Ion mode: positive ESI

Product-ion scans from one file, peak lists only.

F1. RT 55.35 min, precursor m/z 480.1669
480.167[100%]
